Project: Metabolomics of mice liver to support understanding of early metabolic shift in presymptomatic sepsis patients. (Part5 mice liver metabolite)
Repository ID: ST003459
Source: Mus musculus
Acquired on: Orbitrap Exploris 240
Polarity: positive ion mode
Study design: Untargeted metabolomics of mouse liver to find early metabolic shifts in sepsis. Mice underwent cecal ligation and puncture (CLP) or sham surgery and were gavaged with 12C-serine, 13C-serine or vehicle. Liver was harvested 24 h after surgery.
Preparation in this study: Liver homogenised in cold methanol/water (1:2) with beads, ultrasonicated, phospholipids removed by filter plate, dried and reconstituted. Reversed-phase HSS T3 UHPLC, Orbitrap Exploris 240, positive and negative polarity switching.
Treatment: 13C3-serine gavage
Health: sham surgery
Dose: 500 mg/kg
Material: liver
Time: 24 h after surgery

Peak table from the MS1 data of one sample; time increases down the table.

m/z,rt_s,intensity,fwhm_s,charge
595.992,366,3.8e5,3,3
377.222,366,2.8e5,3,-
474.269,366,2.6e5,3,-
529.346,366,2.2e5,3,-
646.338,366,2.2e5,6,3
223.117,366,1.9e5,11,-
332.218,366,1.8e5,3,-
573.835,367,1.5e6,3,1
326.168,367,1.1e6,3,-
359.265,367,1.1e6,3,1
427.257,367,1.0e6,3,-
676.357,367,9.0e5,3,2
383.222,367,3.8e5,3,-
261.145,367,3.7e5,3,-
666.693,367,3.4e5,3,-
222.149,367,3.1e5,3,-
113.096,367,2.9e5,5,-
544.280,367,2.7e5,5,2
316.127,367,2.7e5,3,-
398.245,367,2.6e5,3,-
497.277,367,2.3e5,5,-
451.266,367,1.8e5,6,-
297.094,367,1.8e5,3,-
584.828,367,1.8e5,3,-
95.086,367,1.7e5,9,-
576.334,367,1.6e5,4,-
164.074,368,1.2e6,3,-
257.093,368,1.1e6,3,-
223.108,368,9.4e5,3,-
601.331,368,8.8e5,3,-
458.309,368,7.4e5,3,1
502.289,368,7.4e5,3,2
225.121,368,6.5e5,5,-
393.221,368,5.4e5,3,-
322.176,368,4.3e5,3,-
466.265,368,4.2e5,3,-
715.882,368,2.8e5,4,2
698.032,368,2.7e5,3,3
158.118,368,2.4e5,5,-
187.108,368,2.3e5,7,-
577.319,368,2.0e5,3,-
306.147,368,2.0e5,6,-
408.234,368,1.8e5,3,-
401.251,368,1.2e6,3,-
203.139,368,1.1e6,3,-
395.732,368,9.2e5,3,2
484.733,368,9.2e5,3,2
276.134,368,7.3e5,3,-
705.394,368,6.5e5,3,-
516.760,368,5.6e5,3,2
279.101,368,4.7e5,3,-
203.086,368,4.3e5,4,-
670.019,368,4.2e5,3,3
598.017,368,4.1e5,3,3
702.704,368,4.1e5,3,-
414.236,368,3.1e5,3,-
313.186,368,2.9e5,3,-
378.202,368,2.7e5,3,-
465.274,368,2.6e5,3,-
175.090,368,2.6e5,3,-
391.235,368,2.3e5,5,-
449.015,368,2.2e5,3,-
677.389,369,1.2e6,3,3
536.264,369,9.2e5,3,2
352.187,369,8.5e5,3,-
508.544,369,8.0e5,3,-
302.207,369,7.4e5,3,-
474.292,369,7.4e5,3,-
640.839,369,7.3e5,3,2
227.079,369,7.2e5,3,-
553.112,369,6.5e5,3,-
653.386,369,5.9e5,3,-
262.119,369,5.8e5,3,-
146.060,369,5.3e5,3,-
530.314,369,4.0e5,2,-
685.118,369,3.6e5,3,3
374.169,369,3.6e5,5,-
396.260,369,3.5e5,3,-
435.926,369,3.5e5,3,-
314.181,369,3.4e5,3,-
132.102,369,3.3e5,4,-
704.116,369,3.1e5,3,-
297.154,369,3.1e5,3,-
366.202,369,3.0e5,3,-
448.764,369,2.9e5,3,-
553.311,369,2.5e5,3,-
496.312,369,2.2e5,3,3
253.152,370,1.3e6,3,1
552.711,370,1.3e6,3,-
588.852,370,1.2e6,3,2
283.129,370,1.2e6,3,-
552.912,370,1.1e6,3,-
417.235,370,8.9e5,3,2
552.511,370,8.7e5,3,-
387.296,370,7.5e5,3,-
920.180,370,7.5e5,3,3
628.359,370,7.3e5,3,2
400.880,370,5.4e5,3,-
508.294,370,5.2e5,3,2
698.420,370,5.0e5,3,3
570.315,370,5.0e5,3,2
461.334,370,4.9e5,3,-
130.086,370,4.4e5,3,-
336.232,370,4.4e5,3,-
199.058,370,4.0e5,5,-
400.201,370,3.9e5,3,-
405.217,370,3.7e5,3,-
331.198,370,3.5e5,3,-
72.081,370,3.2e5,4,-
251.137,370,2.5e5,5,-
695.882,370,2.5e5,3,-
501.340,370,2.3e5,3,-
542.294,370,1.7e5,3,-
465.798,370,1.6e6,3,2
368.229,370,1.1e6,3,1
415.748,370,1.1e6,3,2
645.365,370,1.1e6,2,2
708.076,370,9.4e5,3,3
312.153,370,8.0e5,3,-
328.732,370,7.9e5,3,-
302.219,370,7.4e5,3,-
290.171,370,7.1e5,3,-
531.560,370,6.4e5,2,-
487.324,370,6.3e5,3,-
592.017,370,5.8e5,2,3
418.710,370,4.3e5,2,-
269.147,370,4.3e5,4,-
617.836,370,4.3e5,3,-
712.395,370,4.2e5,3,-
531.310,370,3.8e5,3,-
444.515,370,3.0e5,3,-
201.123,370,2.8e5,4,-
563.623,370,2.5e5,3,-
642.360,370,2.3e5,3,3
107.070,370,1.8e5,34,-
712.897,370,1.6e5,3,-
192.069,371,1.3e6,3,-
117.055,371,1.1e6,4,-
144.066,371,1.1e6,3,-
527.805,371,7.9e5,2,2
253.118,371,7.1e5,3,-
214.051,371,6.6e5,3,-
174.058,371,6.0e5,3,-
434.256,371,4.0e5,3,-
559.356,371,3.7e5,3,-
209.138,371,3.7e5,3,-
104.053,371,3.5e5,4,-
150.058,371,3.4e5,3,-
415.303,371,2.1e5,7,-
532.273,371,2.0e5,5,-
445.247,371,1.8e5,3,-
134.081,371,1.7e5,4,-
274.176,372,1.2e6,3,-
259.105,372,9.6e5,3,-
551.293,372,8.0e5,3,2
296.158,372,7.5e5,3,-
439.267,372,7.0e5,2,-
584.603,372,6.8e5,3,-
453.930,372,6.7e5,3,3
185.128,372,5.7e5,3,-
778.801,372,5.5e5,3,3
680.391,372,4.9e5,3,2
344.878,372,4.3e5,3,3
543.773,372,3.5e5,3,-
584.353,372,3.5e5,3,2
635.692,372,3.2e5,3,3
605.836,372,3.2e5,5,-
763.448,372,3.0e5,3,-
649.347,372,2.9e5,3,-
120.081,372,2.6e5,3,-
411.221,372,2.6e5,3,-
444.318,372,1.9e5,3,-
346.180,372,1.9e5,3,-
600.998,372,1.8e5,3,-
260.160,372,1.7e5,5,-
594.846,372,1.3e6,3,2
523.324,372,6.4e5,3,-
499.324,372,5.6e5,3,1
416.898,372,4.4e5,3,-
797.701,372,2.8e5,3,-
373.245,372,2.0e5,5,-
171.113,372,1.6e5,11,-
472.324,373,1.5e6,3,-
265.122,373,1.5e6,3,-
371.716,373,1.1e6,3,2
478.264,373,1.0e6,3,1
599.391,373,8.6e5,3,1
408.740,373,5.2e5,2,-
300.700,373,5.1e5,3,-
562.995,373,4.0e5,3,3
593.345,373,4.0e5,3,3
305.161,373,2.5e5,3,-
502.305,373,2.4e5,3,-
357.213,373,2.2e5,11,-
391.237,373,1.9e5,3,-
289.116,374,1.1e6,4,1
588.073,374,9.0e5,3,2
587.822,374,7.6e5,3,2
616.856,374,5.8e5,3,2
233.150,374,5.3e5,3,-
635.368,374,5.2e5,3,-
535.064,374,4.9e5,3,-
712.748,374,4.7e5,3,3
328.708,374,4.5e5,3,-
783.427,374,3.9e5,3,3
520.784,374,3.6e5,3,-
196.097,374,3.5e5,3,-
609.829,374,3.1e5,3,-
406.201,374,2.5e5,3,-
764.640,374,2.5e5,3,-
374.239,374,2.3e5,4,-
135.102,374,2.1e5,4,-
463.764,374,1.6e5,3,-
657.976,374,1.7e6,3,-
822.469,374,1.2e6,3,-
657.775,374,1.2e6,3,1
380.229,374,1.1e6,3,2
647.398,374,8.2e5,3,3
821.967,374,6.8e5,3,1
415.261,374,6.8e5,3,-
548.481,374,6.7e5,3,3
548.649,374,6.4e5,3,-
312.153,374,5.6e5,3,-
290.171,374,5.5e5,3,-
491.250,374,5.0e5,3,-
548.315,374,3.4e5,3,2
332.182,374,2.1e5,7,-
375.224,374,1.9e5,3,-
380.198,374,1.7e5,6,-
732.335,374,1.7e5,3,-
822.218,375,1.3e6,3,2
658.377,375,1.2e6,3,-
349.550,375,8.2e5,3,-
529.651,375,7.9e5,3,3
534.813,375,7.0e5,4,2
343.198,375,6.9e5,3,-
442.790,375,5.7e5,3,-
658.578,375,5.3e5,3,-
314.208,375,4.7e5,3,-
662.374,375,2.6e5,3,-
668.959,375,2.3e5,3,-
576.829,375,1.9e5,3,-
794.475,375,1.9e5,3,-
662.573,375,1.8e5,3,-
354.706,376,1.4e6,3,2
332.218,376,1.2e6,3,-
274.176,376,1.0e6,3,-
581.337,376,8.2e5,3,2
296.158,376,7.8e5,3,-
715.365,376,7.1e5,3,2
708.405,376,6.9e5,3,-
239.137,376,6.3e5,3,-
354.200,376,6.3e5,3,-
637.356,376,6.0e5,3,-
185.128,376,5.3e5,3,-
311.124,376,5.0e5,3,-
561.314,376,4.7e5,3,-
282.142,376,3.5e5,6,-
387.894,376,3.1e5,3,-
372.187,376,2.8e5,3,-
530.293,376,2.8e5,3,-
419.740,376,2.8e5,3,-
416.755,376,1.9e5,3,-
371.229,376,1.8e5,3,-
147.076,376,1.2e6,3,-
419.244,376,1.1e6,3,-
297.144,376,9.0e5,3,-
342.110,376,7.9e5,3,-
508.272,376,7.0e5,3,-
516.726,376,4.3e5,3,2
485.640,376,3.9e5,3,3
209.138,376,3.9e5,3,-
693.393,376,3.2e5,3,-
422.269,376,3.0e5,3,-
693.592,376,2.6e5,3,-
435.272,376,1.8e5,5,-
320.128,377,1.1e6,3,-
362.218,377,1.0e6,3,-
581.988,377,4.8e5,4,3
536.810,377,3.8e5,3,-
604.704,377,3.7e5,3,3
689.025,377,3.5e5,3,3
432.222,377,3.2e5,3,-
612.092,377,3.1e5,2,-
612.343,377,3.1e5,3,-
634.342,377,2.3e5,3,-
579.325,377,2.0e5,3,-
866.739,377,2.0e5,3,-
359.229,377,1.9e5,4,-
215.139,378,1.0e6,3,-
625.003,378,9.6e5,3,3
575.491,378,8.5e5,3,-
701.573,378,7.2e5,3,-
576.160,378,7.2e5,3,-
701.372,378,7.0e5,3,-
695.185,378,6.3e5,3,-
348.138,378,5.7e5,3,-
694.985,378,5.5e5,2,-
329.218,378,5.2e5,3,-
701.172,378,4.6e5,3,-
695.386,378,4.5e5,3,-
701.773,378,3.9e5,3,-
478.606,378,3.6e5,3,-
708.049,378,3.3e5,3,-
463.776,378,3.2e5,4,-
187.144,378,3.1e5,3,-
683.366,378,3.1e5,3,-
694.786,378,2.6e5,3,-
451.268,378,2.4e5,3,-
481.941,378,1.2e6,3,-
606.323,378,1.2e6,3,2
539.302,378,1.1e6,3,3
722.407,378,9.4e5,3,2
527.355,378,8.4e5,3,-
475.252,378,6.9e5,2,1
293.150,378,6.7e5,3,-
648.681,378,6.7e5,3,3
358.207,378,6.5e5,3,-
497.233,378,6.4e5,3,-
486.309,378,6.3e5,3,3
629.674,378,4.9e5,2,-
505.620,378,4.9e5,3,-
482.609,378,4.9e5,3,-
321.850,378,4.7e5,3,-
227.175,378,3.9e5,4,-
808.451,378,3.8e5,3,-
492.318,378,3.5e5,3,-
346.714,378,2.9e5,3,-
876.464,378,2.8e5,3,-
509.297,378,2.2e5,4,-
72.081,379,1.5e6,3,-
546.965,379,1.2e6,3,3
337.203,379,1.2e6,3,-
441.788,379,9.2e5,3,2
673.402,379,8.0e5,3,-
330.143,379,6.8e5,3,-
389.235,379,6.6e5,3,2
185.165,379,5.9e5,3,-
554.313,379,5.8e5,3,3
705.197,379,4.5e5,3,-
534.322,379,3.7e5,3,3
630.344,379,3.1e5,3,-
704.596,379,2.6e5,3,-
605.372,379,2.4e5,5,-
587.332,379,1.8e5,5,3
373.244,379,1.8e5,7,-
654.355,379,1.7e5,7,-
872.477,379,1.6e5,3,-
295.165,380,1.3e6,3,-
409.208,380,1.2e6,3,-
642.316,380,1.1e6,3,2
612.845,380,9.7e5,3,2
235.670,380,8.6e5,4,-
470.334,380,7.7e5,3,-
289.116,380,7.6e5,3,-
392.182,380,7.6e5,3,-
750.884,380,7.4e5,3,2
468.288,380,6.4e5,3,-
704.996,380,5.7e5,3,-
250.681,380,5.5e5,3,-
300.192,380,4.9e5,5,-
452.237,380,4.8e5,3,-
132.102,380,4.0e5,4,-
819.945,380,3.4e5,3,-
673.370,380,3.0e5,3,3
593.344,380,2.8e5,3,-
549.314,380,2.6e5,5,-
500.923,380,2.5e5,4,3
169.086,380,2.4e5,5,-
375.224,380,1.8e5,4,-
596.791,380,1.8e5,4,-
467.287,380,9.5e5,2,-
353.722,380,7.5e5,3,-
183.102,380,3.1e5,5,-
689.328,380,2.3e5,3,-
330.202,380,1.8e5,3,-
292.129,381,8.8e5,3,-
678.338,381,7.8e5,2,-
551.638,381,5.4e5,3,3
731.394,381,5.2e5,3,3
388.724,381,5.0e5,3,-
458.310,381,4.1e5,5,-
694.905,381,4.1e5,3,-
659.384,381,3.3e5,3,-
654.020,381,2.4e5,5,-
199.144,381,1.9e5,6,-
520.291,381,1.7e5,3,-
441.264,382,1.7e6,3,2
627.340,382,1.4e6,3,2
537.327,382,1.2e6,3,2
436.237,382,1.2e6,3,2
327.201,382,1.1e6,3,-
464.196,382,1.1e6,3,-
452.255,382,9.7e5,3,2
472.806,382,8.9e5,3,2
836.452,382,8.9e5,3,-
696.372,382,8.7e5,3,3
467.734,382,7.5e5,3,2
573.813,382,5.3e5,3,2
836.785,382,5.3e5,3,-
